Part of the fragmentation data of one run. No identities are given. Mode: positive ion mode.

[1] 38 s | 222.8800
| 96.9216 | 5 |
| 103.0388 | 5 |
| 135.0910 | 3 |
| 151.1314 | 4 |
| 164.9201 | 100 |
| 177.1014 | 4 |
| 179.1168 | 3 |
| 181.9775 | 4 |
| 187.1222 | 4 |
| 199.9884 | 5 |
| 205.0962 | 16 |
| 205.1331 | 49 |

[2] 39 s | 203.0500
| 80.9478 | 23 |
| 82.0137 | 22 |
| 82.9449 | 14 |
| 84.9594 | 16 |
| 86.0962 | 29 |
| 88.9526 | 16 |
| 100.0241 | 98 |
| 118.0346 | 32 |
| 147.9910 | 32 |
| 156.9966 | 46 |
| 171.0624 | 35 |
| 179.9804 | 92 |
| 197.9910 | 100 |
| 203.0515 | 24 |

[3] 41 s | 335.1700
| 303.1402 | 100 |
| 335.1660 | 48 |

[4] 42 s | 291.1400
| 80.9478 | 15 |
| 82.9450 | 3 |
| 164.9202 | 61 |
| 222.8788 | 13 |
| 226.9286 | 4 |
| 259.1145 | 100 |
| 291.1394 | 62 |

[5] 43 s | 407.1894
| 80.9478 | 25 |
| 82.9448 | 11 |
| 90.9765 | 3 |
| 96.9214 | 2 |
| 164.9201 | 18 |
| 220.9337 | 2 |
| 222.8786 | 5 |
| 240.9063 | 2 |
| 278.8979 | 3 |
| 280.8953 | 2 |
| 346.8999 | 2 |
| 349.1826 | 21 |
| 361.0436 | 1 |
| 407.1870 | 100 |

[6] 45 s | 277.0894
| 80.9478 | 12 |
| 82.9448 | 5 |
| 84.9596 | 1 |
| 90.9763 | 1 |
| 126.0658 | 3 |
| 164.9194 | 2 |
| 172.8833 | 1 |
| 190.9881 | 1 |
| 212.8905 | 1 |
| 230.8804 | 3 |
| 235.1687 | 1 |
| 248.8911 | 1 |
| 259.1119 | 2 |
| 277.0884 | 100 |

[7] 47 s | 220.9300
| 80.9479 | 5 |
| 82.0138 | 3 |
| 82.9449 | 6 |
| 90.9764 | 100 |
| 100.0241 | 11 |
| 118.0345 | 3 |
| 119.0852 | 3 |
| 133.1009 | 4 |
| 161.0956 | 7 |
| 175.1109 | 4 |
| 179.9807 | 31 |
| 197.9913 | 28 |
| 203.0700 | 4 |
| 203.1185 | 5 |

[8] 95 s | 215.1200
| 109.0646 | 4 |
| 137.0593 | 3 |
| 139.0723 | 100 |
| 151.0726 | 25 |
| 153.0881 | 10 |
| 171.0991 | 4 |

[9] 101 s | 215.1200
| 97.0507 | 3 |
| 109.0646 | 4 |
| 137.0593 | 4 |
| 139.0723 | 100 |
| 151.0726 | 23 |
| 153.0880 | 11 |
| 171.0992 | 4 |
| 179.0699 | 3 |

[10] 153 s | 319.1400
| 87.0441 | 4 |
| 95.0491 | 4 |
| 99.0439 | 4 |
| 107.0490 | 3 |
| 109.0648 | 4 |
| 111.0436 | 4 |
| 123.0803 | 3 |
| 180.1016 | 7 |
| 261.1302 | 100 |
| 273.1248 | 4 |
| 284.1193 | 4 |
| 301.0797 | 5 |
| 301.1206 | 25 |
| 301.1552 | 8 |

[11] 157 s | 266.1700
| 91.0541 | 18 |
| 174.0908 | 8 |
| 180.1379 | 11 |
| 198.1121 | 35 |
| 202.0851 | 11 |
| 202.1222 | 12 |
| 206.1166 | 10 |
| 220.0963 | 14 |
| 220.1332 | 16 |
| 230.0803 | 10 |
| 230.1177 | 13 |
| 248.0913 | 36 |
| 248.1277 | 100 |
| 248.1643 | 33 |

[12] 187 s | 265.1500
| 138.1021 | 3 |
| 159.0800 | 2 |
| 219.1495 | 15 |
| 229.1348 | 5 |
| 233.0919 | 2 |
| 247.1063 | 4 |
| 247.1436 | 64 |
| 265.1540 | 100 |

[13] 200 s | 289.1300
| 93.0698 | 4 |
| 95.0490 | 5 |
| 109.0645 | 5 |
| 121.1009 | 4 |
| 163.0739 | 5 |
| 165.0900 | 6 |
| 197.1073 | 5 |
| 207.1009 | 6 |
| 231.1199 | 68 |
| 235.1319 | 4 |
| 245.1281 | 18 |
| 254.1095 | 6 |
| 271.1068 | 100 |
| 271.1414 | 5 |

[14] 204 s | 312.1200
| 87.0439 | 4 |
| 103.0386 | 3 |
| 204.0804 | 15 |
| 232.0751 | 16 |
| 233.0596 | 3 |
| 235.0750 | 7 |
| 262.0854 | 73 |
| 280.0958 | 100 |
| 294.0974 | 3 |
| 294.1333 | 4 |
| 312.1197 | 16 |

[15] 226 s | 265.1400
| 119.0852 | 73 |
| 135.0801 | 100 |
| 147.0800 | 65 |
| 159.0801 | 66 |
| 159.1164 | 72 |
| 161.0957 | 74 |
| 165.0906 | 60 |
| 175.0749 | 97 |
| 175.1111 | 66 |
| 187.1110 | 84 |
| 201.1266 | 83 |
| 203.1058 | 73 |
| 229.1207 | 65 |
| 247.1341 | 94 |

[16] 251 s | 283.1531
| 95.0490 | 73 |
| 99.0439 | 43 |
| 159.1165 | 44 |
| 161.0958 | 50 |
| 189.0905 | 49 |
| 201.0542 | 51 |
| 201.1269 | 54 |
| 219.1015 | 50 |
| 219.1373 | 83 |
| 229.1217 | 75 |
| 247.1322 | 100 |
| 265.1063 | 47 |
| 265.1427 | 74 |
| 283.1512 | 67 |

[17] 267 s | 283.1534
| 93.0697 | 53 |
| 95.0489 | 54 |
| 99.0438 | 82 |
| 109.0645 | 58 |
| 123.0801 | 63 |
| 159.1165 | 50 |
| 165.0907 | 61 |
| 205.1218 | 64 |
| 207.1011 | 54 |
| 219.1014 | 57 |
| 219.1372 | 55 |
| 247.1323 | 100 |
| 265.1426 | 92 |
| 283.1512 | 78 |

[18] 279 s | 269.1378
| 99.0438 | 58 |
| 109.0645 | 46 |
| 123.0801 | 47 |
| 125.0957 | 49 |
| 135.0800 | 46 |
| 145.1008 | 47 |
| 191.1061 | 57 |
| 205.1218 | 94 |
| 223.1318 | 48 |
| 233.1165 | 97 |
| 233.1530 | 56 |
| 251.1270 | 100 |
| 251.1636 | 50 |
| 269.1355 | 60 |

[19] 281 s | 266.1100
| 131.0699 | 5 |
| 132.0733 | 4 |
| 182.0490 | 100 |
| 231.0684 | 8 |
| 248.0954 | 16 |
| 248.1287 | 4 |
| 266.1062 | 60 |

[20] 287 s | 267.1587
| 99.0438 | 20 |
| 107.0852 | 15 |
| 109.0645 | 14 |
| 119.0852 | 13 |
| 149.0958 | 13 |
| 161.0958 | 15 |
| 189.1269 | 14 |
| 191.1061 | 13 |
| 203.1061 | 16 |
| 221.1165 | 15 |
| 231.1372 | 22 |
| 249.1105 | 19 |
| 249.1471 | 25 |
| 267.1554 | 100 |

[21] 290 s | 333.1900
| 163.0723 | 100 |
| 165.0880 | 9 |
| 177.0879 | 9 |
| 195.0985 | 14 |
| 207.0985 | 4 |
| 225.1090 | 38 |
| 239.1245 | 10 |

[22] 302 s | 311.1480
| 99.0438 | 19 |
| 109.0646 | 27 |
| 127.0750 | 57 |
| 137.0957 | 19 |
| 139.0750 | 43 |
| 153.0907 | 29 |
| 219.1373 | 20 |
| 229.1218 | 20 |
| 233.1167 | 100 |
| 247.1322 | 49 |
| 265.1425 | 34 |
| 275.1270 | 50 |
| 293.1374 | 64 |
| 311.1460 | 89 |

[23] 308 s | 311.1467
| 99.0439 | 14 |
| 109.0646 | 15 |
| 135.0801 | 12 |
| 159.1166 | 13 |
| 187.1112 | 13 |
| 205.1218 | 12 |
| 229.1220 | 15 |
| 233.1162 | 15 |
| 247.1323 | 20 |
| 265.1428 | 15 |
| 275.1272 | 19 |
| 275.1629 | 12 |
| 293.1376 | 28 |
| 311.1455 | 100 |

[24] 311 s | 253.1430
| 105.0696 | 37 |
| 107.0853 | 47 |
| 119.0852 | 42 |
| 133.1008 | 51 |
| 135.0800 | 36 |
| 147.1164 | 44 |
| 175.1113 | 55 |
| 189.1268 | 57 |
| 193.1216 | 36 |
| 207.1373 | 41 |
| 217.1220 | 62 |
| 235.1324 | 100 |
| 235.1688 | 55 |
| 253.1411 | 79 |

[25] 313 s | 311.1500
| 99.0438 | 46 |
| 107.0852 | 38 |
| 109.0646 | 42 |
| 135.0801 | 40 |
| 159.1166 | 38 |
| 187.1114 | 50 |
| 205.1218 | 37 |
| 229.1219 | 45 |
| 233.1166 | 84 |
| 247.1322 | 79 |
| 265.1424 | 72 |
| 275.1270 | 64 |
| 293.1373 | 100 |
| 311.1458 | 62 |

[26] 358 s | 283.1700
| 174.1354 | 5 |
| 183.1164 | 6 |
| 184.1197 | 46 |
| 188.1146 | 4 |
| 201.1268 | 5 |
| 202.1301 | 26 |
| 212.1145 | 11 |
| 229.1217 | 5 |
| 230.1251 | 100 |
| 247.1320 | 5 |
| 248.1355 | 41 |
| 265.1427 | 8 |
| 266.1459 | 80 |
| 283.1731 | 11 |

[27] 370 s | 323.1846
| 81.0697 | 25 |
| 95.0853 | 30 |
| 107.0853 | 32 |
| 109.0646 | 29 |
| 109.1010 | 26 |
| 119.0853 | 31 |
| 133.1008 | 27 |
| 145.1008 | 27 |
| 159.1163 | 28 |
| 259.1686 | 27 |
| 287.1631 | 42 |
| 305.1370 | 36 |
| 305.1735 | 55 |
| 323.1824 | 100 |

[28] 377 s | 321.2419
| 93.0697 | 59 |
| 105.0696 | 63 |
| 107.0853 | 72 |
| 109.1010 | 54 |
| 119.0852 | 75 |
| 125.0958 | 82 |
| 127.1115 | 61 |
| 133.1008 | 78 |
| 145.1008 | 100 |
| 159.1165 | 53 |
| 199.1477 | 74 |
| 257.1536 | 53 |
| 285.1477 | 59 |
| 303.1582 | 90 |

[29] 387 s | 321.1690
| 105.0696 | 39 |
| 107.0489 | 72 |
| 107.0852 | 51 |
| 119.0851 | 54 |
| 121.1008 | 46 |
| 125.0957 | 47 |
| 133.1008 | 46 |
| 135.1164 | 38 |
| 145.1008 | 74 |
| 147.1164 | 38 |
| 199.1476 | 47 |
| 215.1063 | 47 |
| 303.1579 | 59 |
| 321.1665 | 100 |

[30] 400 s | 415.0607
| 81.0698 | 69 |
| 93.0697 | 70 |
| 95.0852 | 67 |
| 105.0696 | 73 |
| 107.0854 | 84 |
| 109.0648 | 69 |
| 119.0852 | 61 |
| 133.1008 | 65 |
| 145.1008 | 88 |
| 159.1165 | 61 |
| 173.0953 | 66 |
| 187.1116 | 95 |
| 215.1066 | 100 |
| 234.1243 | 99 |

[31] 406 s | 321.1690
| 81.0698 | 28 |
| 93.0696 | 24 |
| 95.0853 | 34 |
| 105.0695 | 24 |
| 107.0853 | 31 |
| 119.0853 | 27 |
| 133.1008 | 27 |
| 145.1008 | 33 |
| 159.1163 | 25 |
| 257.1529 | 39 |
| 275.1634 | 29 |
| 285.1474 | 37 |
| 303.1580 | 56 |
| 321.1667 | 100 |

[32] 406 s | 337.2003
| 81.0699 | 49 |
| 93.0696 | 57 |
| 95.0852 | 63 |
| 107.0852 | 78 |
| 109.1008 | 67 |
| 119.0852 | 56 |
| 121.1008 | 55 |
| 123.0801 | 51 |
| 145.1008 | 55 |
| 273.1839 | 50 |
| 301.1787 | 70 |
| 319.1523 | 71 |
| 319.1891 | 79 |
| 337.1977 | 100 |

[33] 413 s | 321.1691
| 81.0699 | 30 |
| 95.0853 | 31 |
| 107.0852 | 31 |
| 109.1009 | 31 |
| 119.0852 | 28 |
| 121.1007 | 28 |
| 145.1007 | 26 |
| 257.1530 | 38 |
| 275.1632 | 27 |
| 285.1477 | 38 |
| 285.1840 | 27 |
| 303.1577 | 56 |
| 303.1940 | 28 |
| 321.1667 | 100 |

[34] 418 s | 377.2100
| 95.0854 | 4 |
| 163.0724 | 39 |
| 177.0880 | 100 |
| 207.0985 | 82 |
| 239.1244 | 10 |
| 253.1401 | 5 |
| 269.1347 | 16 |
| 283.1503 | 22 |
| 301.1605 | 4 |

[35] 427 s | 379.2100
| 93.0696 | 29 |
| 95.0853 | 33 |
| 107.0853 | 27 |
| 111.0438 | 100 |
| 125.0593 | 30 |
| 131.0851 | 33 |
| 139.0749 | 34 |
| 145.1009 | 35 |
| 187.1112 | 27 |
| 283.1679 | 36 |
| 299.1633 | 30 |
| 317.1736 | 34 |
| 361.2000 | 47 |
| 379.2070 | 64 |

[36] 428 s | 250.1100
| 134.0457 | 4 |
| 182.0490 | 100 |
| 194.0490 | 18 |
| 215.1065 | 3 |
| 232.1035 | 4 |
| 232.1385 | 6 |
| 232.1693 | 4 |
| 250.1114 | 60 |

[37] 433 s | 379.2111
| 81.0700 | 32 |
| 93.0697 | 43 |
| 95.0854 | 39 |
| 105.0697 | 35 |
| 107.0854 | 39 |
| 111.0439 | 78 |
| 119.0853 | 39 |
| 121.1010 | 32 |
| 131.0854 | 36 |
| 145.1007 | 41 |
| 283.1683 | 35 |
| 343.1896 | 34 |
| 361.1998 | 52 |
| 379.2072 | 100 |

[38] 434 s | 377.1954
| 93.0697 | 20 |
| 95.0854 | 23 |
| 107.0853 | 18 |
| 109.1010 | 19 |
| 111.0438 | 31 |
| 119.0853 | 17 |
| 121.0646 | 33 |
| 135.0802 | 18 |
| 139.0750 | 19 |
| 175.1113 | 19 |
| 313.1786 | 38 |
| 315.1584 | 20 |
| 359.1840 | 20 |
| 377.1923 | 100 |

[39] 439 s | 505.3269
| 98.0962 | 4 |
| 177.0907 | 5 |
| 248.2000 | 4 |
| 389.2804 | 7 |
| 425.3150 | 6 |
| 447.2922 | 6 |
| 469.3052 | 39 |
| 487.3157 | 100 |
| 505.3301 | 73 |

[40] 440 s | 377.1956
| 81.0699 | 19 |
| 93.0697 | 24 |
| 95.0854 | 27 |
| 105.0697 | 22 |
| 107.0853 | 24 |
| 109.0645 | 19 |
| 109.1010 | 20 |
| 111.0438 | 34 |
| 119.0853 | 19 |
| 121.0646 | 28 |
| 139.0751 | 19 |
| 313.1786 | 34 |
| 359.1814 | 23 |
| 377.1916 | 100 |

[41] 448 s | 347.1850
| 81.0699 | 48 |
| 93.0697 | 46 |
| 95.0854 | 57 |
| 105.0697 | 45 |
| 107.0854 | 65 |
| 109.1010 | 52 |
| 121.1010 | 44 |
| 131.0852 | 39 |
| 145.1009 | 38 |
| 159.1162 | 36 |
| 283.1683 | 81 |
| 301.1789 | 45 |
| 311.1636 | 73 |
| 329.1743 | 100 |

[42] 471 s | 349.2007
| 81.0698 | 19 |
| 95.0853 | 26 |
| 105.0696 | 21 |
| 107.0852 | 25 |
| 109.1008 | 20 |
| 111.0437 | 21 |
| 119.0851 | 20 |
| 121.1008 | 18 |
| 145.1008 | 17 |
| 285.1837 | 51 |
| 303.1942 | 19 |
| 313.1786 | 26 |
| 331.1898 | 50 |
| 349.1974 | 100 |

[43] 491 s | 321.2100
| 81.0698 | 74 |
| 93.0697 | 62 |
| 95.0853 | 91 |
| 107.0853 | 100 |
| 109.1009 | 80 |
| 119.0852 | 75 |
| 121.1009 | 78 |
| 133.1008 | 63 |
| 145.1008 | 75 |
| 147.1164 | 62 |
| 257.1893 | 79 |
| 285.1839 | 58 |
| 303.1941 | 90 |
| 304.1642 | 55 |

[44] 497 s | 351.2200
| 81.0699 | 57 |
| 95.0854 | 69 |
| 107.0853 | 60 |
| 109.1011 | 50 |
| 119.0852 | 54 |
| 121.1009 | 52 |
| 133.1009 | 51 |
| 145.1010 | 62 |
| 149.0958 | 83 |
| 159.1166 | 48 |
| 287.1998 | 69 |
| 315.1945 | 79 |
| 333.2048 | 85 |
| 351.2168 | 100 |

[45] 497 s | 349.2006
| 81.0699 | 30 |
| 93.0697 | 29 |
| 95.0853 | 37 |
| 107.0853 | 36 |
| 109.1010 | 28 |
| 119.0853 | 34 |
| 121.1009 | 30 |
| 133.1008 | 29 |
| 145.1010 | 27 |
| 159.1165 | 26 |
| 285.1840 | 52 |
| 313.1787 | 45 |
| 331.1903 | 73 |
| 349.1969 | 100 |

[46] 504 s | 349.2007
| 95.0854 | 36 |
| 107.0854 | 33 |
| 119.0853 | 31 |
| 145.1009 | 29 |
| 159.1166 | 30 |
| 187.1478 | 32 |
| 201.1272 | 37 |
| 213.1272 | 51 |
| 231.1376 | 41 |
| 285.1842 | 42 |
| 303.1952 | 33 |
| 313.1789 | 36 |
| 331.1892 | 54 |
| 349.1973 | 100 |

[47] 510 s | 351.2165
| 81.0700 | 65 |
| 95.0854 | 91 |
| 107.0853 | 75 |
| 109.1010 | 100 |
| 119.0853 | 62 |
| 121.1009 | 66 |
| 155.1063 | 93 |
| 173.1324 | 71 |
| 269.1895 | 83 |
| 287.1998 | 98 |
| 305.2119 | 61 |
| 315.1947 | 81 |
| 333.2048 | 100 |
| 351.2114 | 96 |

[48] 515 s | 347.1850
| 81.0699 | 30 |
| 93.0697 | 54 |
| 95.0854 | 36 |
| 105.0697 | 42 |
| 107.0854 | 47 |
| 119.0854 | 38 |
| 131.0853 | 40 |
| 139.0751 | 42 |
| 145.1009 | 42 |
| 153.0907 | 38 |
| 283.1686 | 70 |
| 311.1638 | 70 |
| 329.1745 | 100 |
| 347.1821 | 81 |

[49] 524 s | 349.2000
| 81.0699 | 29 |
| 95.0854 | 42 |
| 105.0698 | 28 |
| 107.0854 | 36 |
| 109.1010 | 30 |
| 119.0853 | 28 |
| 121.1009 | 27 |
| 133.1009 | 27 |
| 159.1166 | 26 |
| 267.1734 | 35 |
| 285.1841 | 44 |
| 313.1787 | 39 |
| 331.1889 | 71 |
| 349.1967 | 100 |

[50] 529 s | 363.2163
| 81.0699 | 75 |
| 93.0698 | 65 |
| 95.0854 | 100 |
| 105.0696 | 57 |
| 107.0854 | 90 |
| 109.1011 | 90 |
| 119.0854 | 68 |
| 121.1009 | 64 |
| 123.1165 | 50 |
| 133.1009 | 63 |
| 135.1164 | 55 |
| 145.1011 | 53 |
| 159.1166 | 51 |
| 345.2046 | 94 |

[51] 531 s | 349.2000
| 95.0853 | 31 |
| 107.0853 | 31 |
| 109.1010 | 28 |
| 119.0854 | 25 |
| 121.1010 | 25 |
| 145.1011 | 22 |
| 285.1841 | 28 |
| 303.1963 | 32 |
| 313.1786 | 29 |
| 313.2154 | 22 |
| 331.1875 | 36 |
| 331.2263 | 23 |
| 332.1939 | 27 |
| 349.1960 | 100 |

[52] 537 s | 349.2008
| 81.0698 | 55 |
| 93.0697 | 61 |
| 95.0853 | 79 |
| 107.0853 | 73 |
| 109.1010 | 61 |
| 119.0853 | 63 |
| 121.1010 | 62 |
| 145.1008 | 60 |
| 285.1842 | 72 |
| 303.1965 | 58 |
| 313.1786 | 67 |
| 314.1834 | 58 |
| 331.1878 | 100 |
| 331.2268 | 62 |

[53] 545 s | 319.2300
| 81.0700 | 65 |
| 95.0854 | 89 |
| 107.0854 | 68 |
| 109.1011 | 100 |
| 119.0855 | 76 |
| 121.1010 | 67 |
| 133.1009 | 69 |
| 145.1010 | 64 |
| 159.1167 | 61 |
| 173.1324 | 58 |
| 187.1480 | 63 |
| 273.1851 | 78 |
| 301.1790 | 97 |
| 301.2150 | 97 |

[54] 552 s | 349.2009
| 81.0699 | 75 |
| 95.0854 | 96 |
| 107.0854 | 100 |
| 109.1011 | 87 |
| 119.0853 | 73 |
| 121.1009 | 70 |
| 159.1166 | 71 |
| 271.1687 | 85 |
| 285.1842 | 79 |
| 313.1785 | 67 |
| 314.1841 | 70 |
| 331.1868 | 93 |
| 331.2266 | 84 |
| 332.1953 | 99 |

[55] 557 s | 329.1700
| 93.0697 | 6 |
| 95.0853 | 5 |
| 98.9840 | 100 |
| 105.0696 | 4 |
| 107.0853 | 4 |
| 119.0853 | 4 |
| 139.0751 | 4 |
| 145.1009 | 4 |
| 174.9918 | 13 |
| 176.9887 | 6 |
| 283.1686 | 6 |
| 311.1632 | 9 |
| 311.2026 | 10 |
| 329.1735 | 12 |

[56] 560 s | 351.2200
| 81.0699 | 90 |
| 93.0698 | 65 |
| 95.0853 | 96 |
| 107.0854 | 100 |
| 109.1011 | 95 |
| 119.0854 | 70 |
| 121.1010 | 91 |
| 133.1010 | 79 |
| 147.1166 | 67 |
| 151.1115 | 73 |
| 161.1324 | 73 |
| 287.1997 | 86 |
| 315.1945 | 74 |
| 333.2024 | 71 |

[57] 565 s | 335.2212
| 81.0699 | 48 |
| 93.0698 | 41 |
| 95.0854 | 64 |
| 107.0854 | 54 |
| 109.1010 | 63 |
| 119.0854 | 50 |
| 121.1010 | 51 |
| 133.1010 | 60 |
| 145.1009 | 43 |
| 199.1479 | 43 |
| 271.2050 | 53 |
| 299.1998 | 63 |
| 317.2104 | 100 |
| 335.2182 | 90 |

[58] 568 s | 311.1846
| 95.0490 | 23 |
| 113.0594 | 63 |
| 123.0438 | 31 |
| 141.0543 | 20 |
| 179.1063 | 72 |
| 181.1219 | 80 |
| 229.1583 | 40 |
| 247.1687 | 49 |
| 251.1636 | 36 |
| 257.1530 | 29 |
| 265.1792 | 23 |
| 275.1635 | 81 |
| 293.1742 | 100 |
| 311.1819 | 61 |

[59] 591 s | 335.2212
| 81.0699 | 58 |
| 83.0491 | 71 |
| 95.0853 | 72 |
| 107.0853 | 60 |
| 109.1010 | 72 |
| 119.0853 | 59 |
| 121.1010 | 54 |
| 133.1009 | 54 |
| 159.1166 | 56 |
| 271.2046 | 64 |
| 289.2152 | 52 |
| 317.2103 | 84 |
| 317.2469 | 51 |
| 335.2176 | 100 |

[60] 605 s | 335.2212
| 81.0699 | 36 |
| 83.0492 | 100 |
| 95.0854 | 51 |
| 107.0853 | 30 |
| 109.1011 | 43 |
| 111.0439 | 57 |
| 121.1010 | 35 |
| 123.1166 | 41 |
| 133.1009 | 29 |
| 151.1116 | 46 |
| 235.1688 | 48 |
| 317.2104 | 50 |
| 317.2469 | 27 |
| 335.2187 | 63 |

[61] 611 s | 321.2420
| 81.0699 | 68 |
| 93.0697 | 61 |
| 95.0853 | 90 |
| 107.0853 | 64 |
| 109.1010 | 90 |
| 119.0853 | 58 |
| 121.1009 | 92 |
| 123.1165 | 51 |
| 135.1165 | 60 |
| 149.1323 | 55 |
| 175.1478 | 81 |
| 285.2201 | 51 |
| 303.2305 | 100 |
| 321.2384 | 75 |

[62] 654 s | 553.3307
| 81.0699 | 93 |
| 93.0698 | 79 |
| 95.0854 | 78 |
| 105.0700 | 63 |
| 107.0853 | 67 |
| 109.1011 | 81 |
| 119.0854 | 64 |
| 121.0647 | 61 |
| 121.1009 | 100 |
| 123.1165 | 62 |
| 133.1010 | 82 |
| 145.1009 | 63 |
| 173.1324 | 58 |
| 211.1478 | 84 |

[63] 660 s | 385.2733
| 81.0698 | 47 |
| 95.0853 | 65 |
| 107.0852 | 43 |
| 109.1009 | 50 |
| 119.0854 | 35 |
| 121.1009 | 44 |
| 123.1165 | 33 |
| 125.0957 | 48 |
| 139.0748 | 39 |
| 147.1163 | 45 |
| 173.1319 | 37 |
| 219.1374 | 43 |
| 367.2617 | 75 |
| 385.2694 | 100 |

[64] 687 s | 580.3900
| 81.0699 | 64 |
| 85.0647 | 62 |
| 87.0803 | 75 |
| 93.0697 | 74 |
| 95.0854 | 72 |
| 105.0696 | 59 |
| 107.0853 | 100 |
| 109.1009 | 54 |
| 119.0853 | 95 |
| 121.1010 | 57 |
| 143.0852 | 71 |
| 145.1008 | 81 |
| 157.1010 | 84 |
| 195.1164 | 58 |

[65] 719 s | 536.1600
| 91.0572 | 9 |
| 149.0445 | 17 |
| 167.0550 | 27 |
| 223.0632 | 4 |
| 225.0423 | 5 |
| 239.0943 | 8 |
| 281.0498 | 11 |
| 283.0294 | 6 |
| 299.0605 | 100 |
| 344.9756 | 16 |
| 359.0276 | 9 |
| 415.0356 | 13 |
| 503.1062 | 4 |

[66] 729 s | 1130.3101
| 91.0572 | 98 |
| 149.0446 | 30 |
| 167.0549 | 63 |
| 225.0424 | 68 |
| 239.0942 | 79 |
| 285.0071 | 34 |
| 299.0609 | 100 |
| 300.0607 | 27 |
| 355.0694 | 75 |
| 356.0706 | 26 |
| 357.0677 | 25 |
| 359.0280 | 65 |
| 360.0281 | 27 |
| 429.0884 | 36 |

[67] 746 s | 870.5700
| 459.2166 | 55 |
| 460.2242 | 24 |
| 461.2309 | 10 |
| 492.2524 | 13 |
| 505.2191 | 7 |
| 519.2377 | 50 |
| 520.2458 | 15 |
| 531.2379 | 62 |
| 532.2435 | 7 |
| 533.2533 | 53 |
| 548.2773 | 12 |
| 591.2603 | 25 |
| 592.2669 | 44 |
| 870.5640 | 100 |

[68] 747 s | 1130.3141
| 91.0573 | 87 |
| 167.0553 | 70 |
| 221.0838 | 29 |
| 225.0425 | 56 |
| 239.0948 | 81 |
| 285.0085 | 36 |
| 299.0608 | 100 |
| 300.0608 | 30 |
| 301.0601 | 23 |
| 355.0694 | 65 |
| 356.0697 | 26 |
| 359.0274 | 58 |
| 360.0286 | 24 |
| 429.0880 | 26 |

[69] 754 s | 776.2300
| 91.0572 | 77 |
| 149.0445 | 14 |
| 167.0551 | 30 |
| 223.0633 | 31 |
| 225.0425 | 31 |
| 268.9776 | 12 |
| 281.0500 | 10 |
| 285.0087 | 72 |
| 299.0607 | 99 |
| 355.0693 | 100 |
| 359.0277 | 64 |
| 371.1005 | 29 |
| 373.0797 | 13 |
| 429.0878 | 24 |

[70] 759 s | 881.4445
| 168.9559 | 2 |
| 198.9648 | 2 |
| 270.9857 | 13 |
| 285.2777 | 2 |
| 287.7180 | 2 |
| 316.8978 | 2 |
| 321.1800 | 4 |
| 323.1944 | 3 |
| 329.0271 | 25 |
| 419.1606 | 2 |
| 603.2183 | 32 |
| 605.2355 | 26 |
| 641.2925 | 2 |
| 881.4440 | 100 |

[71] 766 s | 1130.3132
| 91.0572 | 84 |
| 149.0448 | 26 |
| 167.0550 | 59 |
| 221.0832 | 25 |
| 225.0426 | 57 |
| 239.0944 | 88 |
| 285.0079 | 27 |
| 299.0609 | 100 |
| 300.0627 | 25 |
| 301.0584 | 27 |
| 355.0692 | 61 |
| 357.0682 | 25 |
| 359.0270 | 53 |
| 429.0878 | 22 |

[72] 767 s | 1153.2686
| 91.0572 | 100 |
| 285.0081 | 31 |
| 287.0071 | 36 |
| 299.0622 | 32 |
| 300.0617 | 23 |
| 301.0571 | 47 |
| 355.0688 | 24 |
| 356.0708 | 27 |
| 357.0677 | 63 |
| 358.0688 | 43 |
| 359.0665 | 26 |
| 361.0251 | 45 |
| 362.0254 | 32 |
| 1153.2726 | 32 |

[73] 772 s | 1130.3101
| 91.0572 | 98 |
| 149.0444 | 26 |
| 167.0550 | 64 |
| 221.0838 | 27 |
| 225.0424 | 52 |
| 239.0943 | 87 |
| 285.0077 | 25 |
| 299.0605 | 100 |
| 300.0614 | 31 |
| 301.0585 | 26 |
| 355.0696 | 64 |
| 356.0710 | 22 |
| 359.0276 | 58 |
| 360.0275 | 25 |

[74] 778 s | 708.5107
| 199.1688 | 4 |
| 227.2000 | 50 |
| 236.1487 | 3 |
| 327.0765 | 11 |
| 383.1395 | 29 |
| 439.2022 | 55 |
| 495.2646 | 100 |
| 551.3268 | 49 |
| 607.3893 | 57 |
| 663.4518 | 43 |
